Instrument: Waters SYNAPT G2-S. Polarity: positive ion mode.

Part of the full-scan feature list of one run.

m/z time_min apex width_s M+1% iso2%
471.338 0.40 1.6e3 11 - -
397.345 0.40 1.5e3 6 - -
312.325 0.40 1.5e3 5 - -
381.350 0.40 1.5e3 8 - -
568.491 0.40 1.5e3 9 - -
848.512 0.40 1.5e3 9 - -
247.241 0.40 1.4e3 14 - -
593.440 0.40 1.4e3 8 - -
336.326 0.40 1.4e3 6 - -
173.132 0.40 1.4e3 9 - -
462.826 0.40 1.3e3 8 - -
584.400 0.40 1.3e3 8 - -
607.389 0.41 8.3e3 9 - -
537.410 0.41 6.2e3 9 36 -
413.376 0.41 2.8e3 10 - -
265.252 0.41 2.5e3 15 - -
453.208 0.41 2.0e3 12 - -
955.568 0.41 1.9e3 10 77 -
692.565 0.41 1.8e3 4 - -
663.452 0.43 3.7e4 12 48 -
685.434 0.43 1.2e4 12 51 -
371.716 0.43 2.2e3 9 - -
701.407 0.45 1.9e4 12 52 20
551.327 0.45 2.6e3 13 55 -
615.499 0.45 9.8e2 12 - -
647.456 0.47 9.8e2 10 - -
537.392 0.48 2.7e3 12 41 -
553.367 0.48 2.3e3 11 - -
406.172 0.48 1.2e3 9 - -
640.585 0.48 8.3e2 9 - -
220.115 0.52 1.1e3 13 - -
327.075 0.52 6.9e2 7 - -
293.109 0.52 6.7e2 16 - -
181.144 0.54 2.2e3 13 - -
156.150 0.54 7.5e2 7 - -
154.990 0.54 6.5e2 22 - -
180.149 0.54 5.8e2 24 - -
193.127 0.54 5.5e2 19 - -
84.081 0.54 5.5e2 7 - -
137.093 0.55 6.3e2 6 - -
99.092 0.57 7.0e2 7 - -
203.128 0.57 6.9e2 11 - -
231.135 0.57 6.1e2 10 - -
181.126 0.57 5.8e2 9 - -
270.278 0.57 5.3e2 13 - -
124.051 0.57 5.0e2 13 - -
96.056 0.57 4.7e2 7 - -
123.076 0.57 4.6e2 10 - -
427.303 0.57 4.4e2 10 - -
142.098 0.59 9.6e2 12 - -
519.143 0.59 7.2e2 22 - -
130.008 0.59 6.6e2 19 - -
213.161 0.59 4.6e2 6 - -
666.600 0.59 4.5e2 8 - -
127.087 0.59 4.0e2 8 - -
166.134 0.60 1.3e3 9 - -
230.139 0.60 6.3e2 14 - -
163.991 0.60 5.9e2 9 - -
215.127 0.60 3.9e2 8 - -
158.003 0.62 6.4e2 8 - -
176.117 0.62 5.8e2 10 - -
564.356 0.62 5.6e2 12 - -
429.088 0.62 5.6e2 7 - -
82.065 0.62 5.4e2 7 - -
233.081 0.64 6.8e2 13 - -
220.111 0.64 6.5e2 12 - -
113.095 0.64 5.7e2 9 - -
127.107 0.64 4.7e2 5 - -
288.921 0.64 4.7e2 20 - -
210.134 0.64 4.5e2 5 - -
327.080 0.67 6.7e2 9 - -
261.182 0.67 5.8e2 14 - -
619.526 0.67 5.6e2 13 - -
197.893 0.67 5.4e2 14 - -
349.183 0.67 5.2e2 14 - -
121.969 0.69 6.6e2 13 - -
327.201 0.69 5.1e2 13 - -
696.649 0.69 3.6e2 10 - -
415.272 0.71 5.4e2 9 - -
431.238 0.71 4.9e2 13 - -
259.964 0.71 3.8e2 8 - -
297.216 0.72 7.0e2 14 - -
459.279 0.72 6.8e2 4 - -
173.014 0.72 5.4e2 9 - -
270.916 0.72 5.3e2 12 - -
163.148 0.72 4.6e2 6 - -
301.119 0.72 4.2e2 6 - -
187.002 0.72 4.1e2 9 - -
201.046 0.74 8.2e2 21 - -
148.997 0.76 5.0e2 7 - -
309.204 0.78 5.0e2 14 - -
193.107 0.79 7.3e2 21 - -
694.629 0.79 5.2e2 19 - -
237.182 0.79 4.6e2 16 - -
683.601 0.79 4.1e2 11 - -
223.205 0.79 4.0e2 8 - -
213.888 0.83 6.5e2 5 - -
205.105 0.83 4.9e2 12 - -
82.065 0.83 4.5e2 9 - -
225.866 0.83 3.8e2 19 - -
150.027 0.85 7.0e2 20 - -
137.093 0.85 6.1e2 9 - -
251.162 0.85 4.6e2 8 - -
223.167 0.85 4.5e2 7 - -
490.211 0.85 4.0e2 12 - -
151.123 0.85 3.8e2 9 - -
431.391 0.85 3.6e2 11 - -
157.145 0.86 5.5e2 7 - -
